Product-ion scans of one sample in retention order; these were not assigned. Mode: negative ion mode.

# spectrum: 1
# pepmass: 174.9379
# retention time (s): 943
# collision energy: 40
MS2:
78.9590 ... 42
156.9460 ... 100

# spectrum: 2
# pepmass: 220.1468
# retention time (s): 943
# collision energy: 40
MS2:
55.0359 ... 1
78.9587 ... 2
145.8604 ... 1
148.0529 ... 6
205.1232 ... 28
220.1467 ... 100

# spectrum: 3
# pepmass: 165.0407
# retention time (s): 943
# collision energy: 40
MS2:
74.9907 ... 7
79.9572 ... 11
91.0220 ... 3
93.0012 ... 3
93.0344 ... 3
121.0293 ... 38
149.0094 ... 100
150.0318 ... 4
165.0408 ... 19

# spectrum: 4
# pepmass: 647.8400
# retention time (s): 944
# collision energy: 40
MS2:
51.3416 ... 16
66.3627 ... 16
94.6531 ... 15
120.7120 ... 15
174.9567 ... 33
192.3811 ... 16
226.9394 ... 100
304.2733 ... 45
361.5977 ... 16

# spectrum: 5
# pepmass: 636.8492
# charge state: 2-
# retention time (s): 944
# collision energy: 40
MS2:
112.3434 ... 25
156.9461 ... 48
174.9559 ... 100
178.9277 ... 30
196.9380 ... 72
398.8525 ... 40
416.8673 ... 74
709.8184 ... 31

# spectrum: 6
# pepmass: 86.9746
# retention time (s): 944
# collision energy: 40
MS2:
78.9589 ... 100

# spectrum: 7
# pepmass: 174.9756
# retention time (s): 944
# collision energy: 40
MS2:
78.9589 ... 43
156.9459 ... 100

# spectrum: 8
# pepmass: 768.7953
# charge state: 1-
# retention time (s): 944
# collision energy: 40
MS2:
78.9589 ... 57
109.8420 ... 3
156.9459 ... 97
174.9564 ... 100
178.9277 ... 5
196.9385 ... 16
233.2918 ... 5
317.6982 ... 4
343.9460 ... 4
344.0029 ... 4
376.8690 ... 4
394.8809 ... 14
416.8668 ... 27
584.0634 ... 4
592.8276 ... 14

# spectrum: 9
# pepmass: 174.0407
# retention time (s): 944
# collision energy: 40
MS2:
78.9589 ... 40
156.9458 ... 100

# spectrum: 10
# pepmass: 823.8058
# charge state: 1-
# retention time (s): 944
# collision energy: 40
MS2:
67.9837 ... 10
78.9591 ... 29
156.9461 ... 68
174.9569 ... 100
400.4311 ... 10
563.2869 ... 13

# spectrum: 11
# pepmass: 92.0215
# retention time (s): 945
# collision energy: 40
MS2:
59.9671 ... 8
60.9665 ... 5
72.0125 ... 3
74.9907 ... 27
75.9901 ... 100
75.9941 ... 14
92.0215 ... 14

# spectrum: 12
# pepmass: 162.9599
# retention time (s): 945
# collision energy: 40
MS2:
56.9955 ... 100
73.0112 ... 4
89.0427 ... 11
122.9674 ... 65
135.0446 ... 5
135.0815 ... 3
140.9781 ... 25
145.8919 ... 4
147.0302 ... 7
162.9596 ... 12

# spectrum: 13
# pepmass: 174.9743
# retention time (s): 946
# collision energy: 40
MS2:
78.9590 ... 38
156.9460 ... 100

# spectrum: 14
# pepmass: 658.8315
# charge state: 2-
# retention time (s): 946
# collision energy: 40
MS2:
152.4566 ... 4
156.9459 ... 76
168.4816 ... 4
174.9566 ... 100
178.9281 ... 13
184.9921 ... 4
196.9392 ... 8
228.7774 ... 4
229.2917 ... 12
280.8769 ... 9
304.2857 ... 6
318.8875 ... 15
320.8705 ... 10
350.9225 ... 8
398.8517 ... 4
416.8653 ... 6
420.8388 ... 45
422.8156 ... 5
427.3362 ... 4
438.8465 ... 20
464.2056 ... 5
522.7902 ... 14
614.8124 ... 11
640.7637 ... 10
790.7796 ... 13
922.0023 ... 4

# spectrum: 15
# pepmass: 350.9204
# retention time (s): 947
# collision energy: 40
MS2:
78.9589 ... 26
156.9460 ... 80
174.9565 ... 100
232.7574 ... 2

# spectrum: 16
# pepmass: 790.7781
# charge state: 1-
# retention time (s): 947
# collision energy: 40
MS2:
67.0863 ... 2
78.9589 ... 37
156.9460 ... 96
174.9566 ... 100
196.9385 ... 4
304.2745 ... 3
350.9220 ... 2
390.3882 ... 2
461.4257 ... 2
614.8086 ... 4

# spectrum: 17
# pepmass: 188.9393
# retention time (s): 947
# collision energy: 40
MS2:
56.9955 ... 81
57.0569 ... 2
59.9849 ... 19
78.9590 ... 4
82.9744 ... 2
84.9053 ... 2
162.9600 ... 3
188.9392 ... 100

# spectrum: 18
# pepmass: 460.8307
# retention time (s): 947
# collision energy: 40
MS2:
76.9797 ... 12
78.9589 ... 100
178.9275 ... 2
304.2864 ... 3
460.8317 ... 11

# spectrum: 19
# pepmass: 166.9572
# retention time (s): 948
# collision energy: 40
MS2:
56.9953 ... 3
60.9929 ... 5
68.9957 ... 100
79.9570 ... 2
83.0136 ... 3
122.9675 ... 14
140.9782 ... 6
151.0056 ... 4
166.9575 ... 4

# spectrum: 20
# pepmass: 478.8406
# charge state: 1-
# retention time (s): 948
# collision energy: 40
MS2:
55.9693 ... 3
59.0831 ... 2
76.9797 ... 15
78.9590 ... 100
178.9291 ... 3
228.0540 ... 4
228.0821 ... 12
304.2632 ... 3
460.8323 ... 9
469.7956 ... 3
478.8447 ... 17

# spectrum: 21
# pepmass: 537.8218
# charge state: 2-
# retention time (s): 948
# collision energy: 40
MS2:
78.9589 ... 79
111.8297 ... 13
156.9459 ... 84
174.9568 ... 100
184.4988 ... 12
219.6688 ... 11
232.7828 ... 17
265.4270 ... 11
276.5844 ... 11
546.4006 ... 12
612.1089 ... 12
623.4401 ... 14

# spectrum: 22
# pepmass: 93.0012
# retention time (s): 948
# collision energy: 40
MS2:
65.0396 ... 30
73.0115 ... 46
74.9907 ... 100
76.9876 ... 57
93.0013 ... 45

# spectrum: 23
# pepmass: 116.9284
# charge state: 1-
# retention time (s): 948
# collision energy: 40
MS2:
100.9258 ... 100

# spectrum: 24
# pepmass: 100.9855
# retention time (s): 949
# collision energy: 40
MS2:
56.9955 ... 100
60.9929 ... 42
89.9893 ... 3

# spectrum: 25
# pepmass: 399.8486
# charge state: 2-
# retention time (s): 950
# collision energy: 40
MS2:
62.9637 ... 8
75.6947 ... 4
76.9797 ... 81
78.9589 ... 21
94.2462 ... 3
105.1593 ... 4
121.9906 ... 4
140.9363 ... 4
146.2856 ... 4
203.8430 ... 4
209.8164 ... 4
228.4814 ... 13
304.2613 ... 5
304.2935 ... 5
399.8489 ... 100

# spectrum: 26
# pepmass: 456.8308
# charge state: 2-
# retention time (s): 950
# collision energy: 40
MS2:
65.9161 ... 16
76.9797 ... 100
78.9590 ... 21
99.6789 ... 16
119.6468 ... 16
127.2994 ... 15
189.0159 ... 17
227.7772 ... 88
244.8276 ... 17
304.7046 ... 15
311.7094 ... 16
379.8647 ... 20
425.8287 ... 25
434.8357 ... 96
443.8423 ... 42
456.8309 ... 28
610.6086 ... 18
651.4858 ... 18
788.2909 ... 17

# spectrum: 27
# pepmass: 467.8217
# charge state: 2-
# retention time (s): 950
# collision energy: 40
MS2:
76.9797 ... 62
78.9588 ... 13
91.5600 ... 4
128.0831 ... 5
212.1291 ... 5
228.3321 ... 21
236.4438 ... 5
304.2924 ... 8
420.9229 ... 5
434.8357 ... 9
445.8261 ... 100
454.8322 ... 38
467.8212 ... 29
482.5206 ... 5
602.1743 ... 5
825.3433 ... 5
876.8817 ... 5
908.6501 ... 7

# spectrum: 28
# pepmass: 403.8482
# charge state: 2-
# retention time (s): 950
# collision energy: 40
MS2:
60.0926 ... 4
75.0035 ... 5
76.9797 ... 100
78.9590 ... 21
92.2022 ... 4
99.8917 ... 4
130.8240 ... 4
228.6638 ... 18
274.4931 ... 4
289.8232 ... 7
304.2583 ... 5
304.2934 ... 7
327.7691 ... 4
367.8141 ... 9
372.8488 ... 8
381.8535 ... 56
390.8586 ... 30
403.8459 ... 14
406.2163 ... 4

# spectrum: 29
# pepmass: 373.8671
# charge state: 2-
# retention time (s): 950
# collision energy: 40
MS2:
52.6760 ... 4
54.1134 ... 5
56.0538 ... 5
56.9955 ... 14
61.0240 ... 5
76.9797 ... 80
77.5373 ... 5
78.9591 ... 40
174.9585 ... 6
188.9395 ... 47
206.9494 ... 7
228.4215 ... 13
228.4478 ... 10
285.9273 ... 6
290.9499 ... 7
304.2605 ... 7
304.2949 ... 7
370.8701 ... 6
373.8675 ... 100

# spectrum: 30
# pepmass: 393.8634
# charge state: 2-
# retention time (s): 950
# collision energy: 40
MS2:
56.0579 ... 2
56.9954 ... 3
76.9798 ... 45
78.9589 ... 15
90.1073 ... 3
139.8662 ... 3
170.8771 ... 3
188.9396 ... 18
204.8051 ... 3
227.8778 ... 7
227.9034 ... 7
304.2713 ... 8
342.0320 ... 3
362.8510 ... 3
370.8734 ... 5
373.8671 ... 100
374.3696 ... 9
377.6934 ... 3
393.8630 ... 31
403.8587 ... 4
404.8687 ... 4
433.7858 ... 4

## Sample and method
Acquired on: Thermo Q Exactive HF-X Orbitrap
Study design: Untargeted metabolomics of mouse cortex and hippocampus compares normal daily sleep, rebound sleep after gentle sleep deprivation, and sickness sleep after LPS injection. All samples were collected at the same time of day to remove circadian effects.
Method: data-dependent MS/MS, negative mode
Run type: pooled QC
This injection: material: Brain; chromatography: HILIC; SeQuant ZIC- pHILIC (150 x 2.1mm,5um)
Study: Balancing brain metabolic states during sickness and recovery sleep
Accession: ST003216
